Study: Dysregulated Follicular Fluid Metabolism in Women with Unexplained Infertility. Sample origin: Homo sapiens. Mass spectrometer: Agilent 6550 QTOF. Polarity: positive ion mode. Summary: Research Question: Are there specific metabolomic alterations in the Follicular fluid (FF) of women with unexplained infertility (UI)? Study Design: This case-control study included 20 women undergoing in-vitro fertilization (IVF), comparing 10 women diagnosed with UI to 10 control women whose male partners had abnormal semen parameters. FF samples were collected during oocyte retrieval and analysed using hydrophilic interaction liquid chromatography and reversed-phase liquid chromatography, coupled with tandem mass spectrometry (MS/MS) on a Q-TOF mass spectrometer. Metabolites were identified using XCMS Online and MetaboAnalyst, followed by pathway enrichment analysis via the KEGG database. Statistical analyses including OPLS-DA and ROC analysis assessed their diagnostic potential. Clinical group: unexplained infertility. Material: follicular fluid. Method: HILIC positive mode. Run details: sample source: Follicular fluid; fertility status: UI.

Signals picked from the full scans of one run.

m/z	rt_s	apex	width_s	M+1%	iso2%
363.172	1020	2.5e3	32	-	-
835.662	1023	1.1e4	21	54	-
600.514	1023	9.7e3	18	-	-
809.644	1023	9.1e3	25	57	-
360.096	1023	5.9e3	132	-	-
831.693	1023	2.9e3	18	-	-
623.613	1023	2.6e3	18	-	-
396.224	1023	2.6e3	14	-	-
568.563	1023	2.5e3	18	-	-
319.045	1023	2.3e3	25	-	-
827.692	1027	6.6e3	22	65	-
630.612	1027	4.4e3	14	-	-
823.662	1027	3.8e3	25	73	-
403.197	1027	3.8e3	482	-	-
184.071	1027	3.4e3	25	-	-
496.335	1027	2.8e3	64	-	-
251.079	1027	2.5e3	19	-	-
481.249	1027	2.1e3	21	-	-
522.592	1031	1.1e4	60	39	-
837.674	1031	8.9e3	25	52	-
494.561	1031	7.4e3	60	35	-
654.561	1031	4.2e3	14	-	-
508.541	1031	4.1e3	14	-	-
648.623	1031	3.8e3	14	-	-
834.673	1031	3.6e3	14	-	-
295.165	1031	3.6e3	460	-	-
431.153	1031	2.4e3	25	-	-
440.220	1031	2.3e3	22	-	-
234.076	1034	1.1e4	111	-	-
682.592	1034	1.1e4	22	45	-
439.375	1034	5.1e3	32	-	-
714.589	1034	4.1e3	19	-	-
728.598	1034	3.8e3	14	-	-
384.769	1034	3.4e3	15	-	-
485.354	1034	3.3e3	18	-	-
700.568	1034	3.2e3	19	-	-
841.705	1034	2.9e3	22	-	-
376.186	1034	2.7e3	627	-	-
261.059	1034	2.3e3	21	-	-
829.706	1038	9.2e3	29	58	-
177.137	1038	9.0e3	22	-	-
756.629	1038	6.4e3	18	-	-
632.628	1038	6.3e3	22	-	-
536.571	1038	5.9e3	22	-	-
332.161	1038	5.7e3	724	-	-
650.639	1038	5.3e3	18	-	-
291.133	1038	4.9e3	525	-	-
243.181	1038	4.6e3	32	-	-
689.561	1038	3.8e3	14	-	-
339.161	1038	3.0e3	28	-	-
411.344	1038	2.8e3	19	-	-
349.157	1038	2.5e3	32	-	-
710.623	1042	9.0e3	18	-	-
381.295	1042	8.3e3	18	-	-
467.405	1042	5.2e3	29	-	-
784.657	1042	3.5e3	32	-	-
419.083	1042	2.8e3	77	-	-
353.263	1042	2.8e3	14	-	-
242.126	1042	2.6e3	49	-	-
764.670	1045	9.3e3	15	-	-
778.685	1045	8.4e3	18	-	-
752.669	1045	7.9e3	15	-	-
842.708	1045	7.2e3	22	60	-
687.545	1045	6.1e3	22	-	-
804.694	1045	6.0e3	33	-	-
495.436	1045	5.7e3	22	-	-
105.069	1045	3.8e3	27	-	-
754.684	1048	9.6e3	14	-	-
920.761	1048	7.6e3	18	68	-
904.739	1048	6.0e3	22	-	-
868.730	1048	5.7e3	14	70	-
521.452	1048	5.3e3	18	-	-
115.052	1048	4.2e3	26	-	-
535.467	1048	3.6e3	19	-	-
161.133	1048	3.1e3	53	-	-
523.467	1053	9.9e3	22	-	-
832.730	1053	9.6e3	18	57	-
905.749	1053	8.0e3	19	55	-
853.719	1053	8.0e3	19	67	-
858.748	1053	7.6e3	19	61	-
893.693	1053	5.6e3	14	-	-
884.758	1053	5.3e3	19	-	-
573.483	1053	5.2e3	15	-	-
547.467	1053	4.6e3	14	-	-
509.452	1053	3.5e3	18	-	-
549.483	1056	1.1e4	24	44	-
921.304	1056	1.1e4	15	85	-
886.777	1056	9.8e3	15	70	-
915.804	1056	8.8e3	24	73	-
855.734	1056	8.0e3	24	-	-
537.483	1056	5.1e3	24	-	-
950.804	1056	4.4e3	15	-	-
907.763	1056	4.2e3	20	-	-
857.743	1056	3.8e3	15	-	-
563.499	1056	3.1e3	15	-	-
941.817	1056	2.7e3	20	-	-
532.403	1059	5.6e3	33	-	-
954.837	1059	5.1e3	17	64	-
952.821	1059	3.9e3	16	-	-
629.547	1059	2.0e3	43	-	-
930.839	1064	1.0e4	21	63	-
917.818	1064	7.0e3	25	68	-
956.853	1064	5.9e3	21	54	-
943.831	1064	2.2e3	17	-	-
958.869	1069	3.9e3	27	50	-
239.105	1069	1.8e3	27	-	-
550.623	1069	1.7e3	243	-	-
713.061	1073	1.8e3	142	-	-
715.058	1073	1.4e3	77	-	-
642.611	1077	2.4e3	87	-	-
144.981	1077	1.8e3	101	-	-
711.064	1077	1.7e3	73	-	-
446.050	1077	1.3e3	27	-	-
331.281	1081	1.5e3	45	-	-
401.182	1081	1.3e3	31	-	-
200.092	1086	2.4e3	183	-	-
749.511	1086	1.9e3	174	-	-
348.192	1086	1.6e3	68	-	-
415.338	1086	1.3e3	41	-	-
423.272	1086	1.1e3	23	-	-
801.139	1091	1.6e3	160	-	-
150.026	1091	1.4e3	54	-	-
244.112	1091	1.4e3	46	-	-
521.331	1091	1.3e3	124	-	-
319.165	1095	2.2e3	229	-	-
312.360	1095	1.9e3	239	-	-
254.139	1095	1.6e3	60	-	-
303.305	1095	1.5e3	68	-	-
323.197	1095	1.3e3	73	-	-
590.458	1095	1.2e3	18	-	-
485.354	1100	1.6e3	78	-	-
309.181	1104	1.3e3	46	-	-
141.035	1104	1.3e3	50	-	-
782.564	1104	1.2e3	18	-	-
782.713	1104	1.2e3	32	-	-
366.201	1109	2.0e3	51	-	-
616.460	1109	1.4e3	199	-	-
202.215	1109	1.1e3	41	-	-
101.070	1114	1.5e3	46	-	-
296.207	1114	1.5e3	74	-	-
541.533	1114	1.4e3	51	-	-
111.090	1114	1.4e3	78	-	-
408.364	1114	1.3e3	32	-	-
339.156	1114	1.2e3	37	-	-
200.235	1118	3.7e3	96	-	-
607.260	1118	1.9e3	207	-	-
340.191	1118	1.7e3	37	-	-
728.587	1118	1.3e3	46	-	-
408.196	1118	1.3e3	41	-	-
200.072	1123	2.4e3	187	-	-
747.528	1123	1.6e3	203	-	-
401.182	1123	1.3e3	56	-	-
251.115	1127	2.5e3	196	-	-
145.132	1127	1.7e3	60	-	-
681.991	1127	1.4e3	74	-	-
214.092	1127	1.4e3	65	-	-
103.020	1127	1.4e3	111	-	-
696.432	1127	1.2e3	147	-	-
113.070	1132	1.2e3	41	-	-
349.212	1137	1.5e3	69	-	-
615.952	1137	1.4e3	83	-	-
571.926	1137	1.2e3	37	-	-
202.108	1141	1.4e3	151	-	-
637.964	1141	1.4e3	147	-	-
225.169	1141	1.3e3	60	-	-
490.265	1141	1.3e3	83	-	-
340.350	1141	1.3e3	32	-	-
659.477	1146	2.1e3	114	-	-
110.059	1146	1.8e3	290	-	-
154.132	1146	1.4e3	78	-	-
659.505	1146	1.4e3	106	-	-
244.115	1150	1.6e3	51	-	-
593.939	1150	1.4e3	124	-	-
703.505	1155	1.9e3	143	-	-
685.612	1155	1.4e3	60	-	-
557.440	1155	1.3e3	42	-	-
123.091	1160	1.8e3	221	-	-
533.837	1160	1.2e3	37	-	-
447.129	1164	1.5e3	137	-	-
180.079	1164	1.4e3	83	-	-
307.130	1164	1.4e3	87	-	-
230.104	1169	5.9e3	195	-	-
785.648	1169	2.4e3	128	-	-
382.196	1169	1.5e3	134	-	-
219.102	1169	1.4e3	87	-	-
349.111	1169	1.4e3	60	-	-
303.305	1169	1.2e3	42	-	-
759.631	1174	2.8e3	141	58	-
811.662	1174	2.6e3	128	47	-
621.390	1174	1.7e3	69	-	-
336.098	1174	1.6e3	256	-	-
659.978	1174	1.5e3	138	-	-
475.267	1178	2.1e3	230	-	-
789.670	1178	1.8e3	114	-	-
271.100	1178	1.1e3	32	-	-
704.572	1183	2.0e3	109	-	-
287.103	1183	1.9e3	204	-	-
731.599	1183	1.8e3	101	-	-
122.071	1183	1.3e3	41	-	-
259.109	1188	2.0e3	213	-	-
348.192	1188	1.2e3	46	-	-
335.182	1192	1.6e3	41	-	-
740.660	1192	1.3e3	59	-	-
354.085	1197	1.5e3	74	-	-
280.187	1197	1.4e3	151	-	-
158.117	1197	1.2e3	37	-	-
321.160	1206	1.6e3	49	-	-
736.536	1206	1.5e3	191	-	-
116.069	1206	1.3e3	36	-	-
836.761	1206	1.2e3	74	-	-
244.225	1206	1.2e3	73	-	-
527.428	1211	1.7e3	233	-	-
203.181	1211	1.6e3	194	-	-
732.540	1211	1.4e3	169	-	-
378.331	1211	1.3e3	18	-	-
257.158	1211	1.3e3	27	-	-
532.382	1215	6.7e3	290	-	-
746.554	1215	1.5e3	209	-	-
724.509	1215	1.4e3	59	-	-
445.209	1215	1.3e3	73	-	-
101.070	1220	1.4e3	78	-	-
226.214	1224	1.8e3	169	-	-
415.338	1224	1.8e3	191	-	-
483.369	1224	1.4e3	142	-	-
271.100	1224	1.3e3	27	-	-
601.516	1224	1.3e3	18	-	-
483.403	1228	1.6e3	239	-	-
840.561	1228	1.6e3	151	-	-
852.790	1228	1.2e3	18	-	-
217.087	1233	2.9e3	191	-	-
434.777	1233	1.7e3	54	-	-
198.122	1233	1.4e3	45	-	-
615.952	1233	1.4e3	48	-	-
321.312	1233	1.3e3	45	-	-
228.230	1233	1.3e3	73	-	-
112.049	1233	1.2e3	59	-	-
273.163	1237	1.4e3	84	-	-
459.245	1237	1.2e3	105	-	-
256.297	1237	1.2e3	41	-	-
179.056	1242	1.9e3	174	-	-
347.140	1242	1.7e3	225	-	-
137.008	1246	2.1e3	85	-	-
114.892	1246	1.7e3	22	-	-
790.581	1246	1.2e3	70	-	-
141.035	1251	1.8e3	149	-	-
260.094	1251	1.2e3	44	-	-
310.308	1255	2.0e3	229	-	-
496.336	1255	1.5e3	40	-	-
349.111	1255	1.3e3	35	-	-
740.663	1260	1.7e3	70	-	-
154.132	1260	1.6e3	135	-	-
629.549	1260	1.6e3	51	-	-
621.388	1260	1.4e3	70	-	-
573.462	1264	1.9e3	259	-	-
136.085	1264	1.8e3	225	-	-
268.012	1264	1.6e3	16	-	-
316.282	1264	1.6e3	140	-	-
261.059	1264	1.5e3	154	-	-
309.037	1268	9.8e3	22	-	-
279.016	1268	7.7e3	22	-	-
326.897	1268	5.0e3	18	-	-
859.253	1268	3.2e3	34	-	-
732.541	1272	1.7e3	43	-	-
336.321	1272	1.7e3	185	-	-
834.746	1276	1.5e3	66	-	-
281.293	1281	1.9e3	270	-	-
557.441	1281	1.8e3	105	-	-
349.212	1281	1.6e3	61	-	-
682.486	1281	1.4e3	52	-	-
901.795	1281	1.3e3	47	-	-
414.402	1285	2.1e3	249	-	-
338.169	1285	1.9e3	220	-	-
413.322	1285	1.9e3	120	-	-
466.265	1285	1.8e3	78	-	-
407.227	1285	1.8e3	35	-	-
135.089	1285	1.8e3	265	-	-
483.369	1285	1.7e3	99	-	-
226.177	1285	1.6e3	44	-	-
135.078	1285	1.6e3	122	-	-
445.208	1285	1.6e3	78	-	-
404.142	1285	1.5e3	27	-	-
311.125	1290	7.0e3	21	-	-
327.098	1290	3.8e3	21	-	-
339.157	1290	2.5e3	17	-	-
523.467	1290	1.7e3	60	-	-
293.115	1290	1.6e3	225	-	-
370.352	1290	1.6e3	29	-	-
597.592	1290	1.6e3	217	-	-
782.715	1290	1.5e3	79	-	-
202.225	1294	4.8e3	40	-	-
401.150	1294	2.3e3	43	-	-
448.254	1294	1.5e3	69	-	-
371.160	1299	4.2e3	58	-	-
387.133	1299	2.9e3	47	-	-
836.760	1299	1.8e3	78	-	-
357.145	1302	4.6e3	55	-	-
373.119	1302	3.6e3	47	-	-
346.175	1302	1.6e3	22	-	-
216.132	1302	1.3e3	97	-	-
247.109	1307	1.6e3	137	-	-
169.143	1307	1.5e3	26	-	-
475.291	1311	3.8e3	17	-	-
343.128	1311	2.2e3	21	-	-
621.390	1311	1.5e3	26	-	-
746.554	1311	1.3e3	21	-	-
606.471	1316	4.0e3	26	46	-
243.137	1316	1.9e3	40	-	-
323.163	1316	1.5e3	53	-	-
385.177	1320	3.7e3	61	-	-
150.026	1320	1.8e3	72	-	-
628.454	1320	1.7e3	17	-	-
231.249	1320	1.6e3	38	-	-
740.660	1320	1.4e3	21	-	-
257.159	1325	1.7e3	79	-	-
228.230	1325	1.5e3	47	-	-
264.101	1325	1.5e3	43	-	-
551.323	1325	1.4e3	64	-	-
200.072	1328	1.8e3	47	-	-
115.087	1328	1.6e3	35	-	-
423.270	1328	1.5e3	62	-	-
382.196	1328	1.5e3	113	-	-
244.116	1333	1.5e3	35	-	-
792.697	1337	1.6e3	57	-	-
222.078	1345	2.0e3	269	-	-
309.234	1345	1.9e3	273	-	-
503.312	1354	1.6e3	26	-	-
200.093	1359	1.6e3	34	-	-
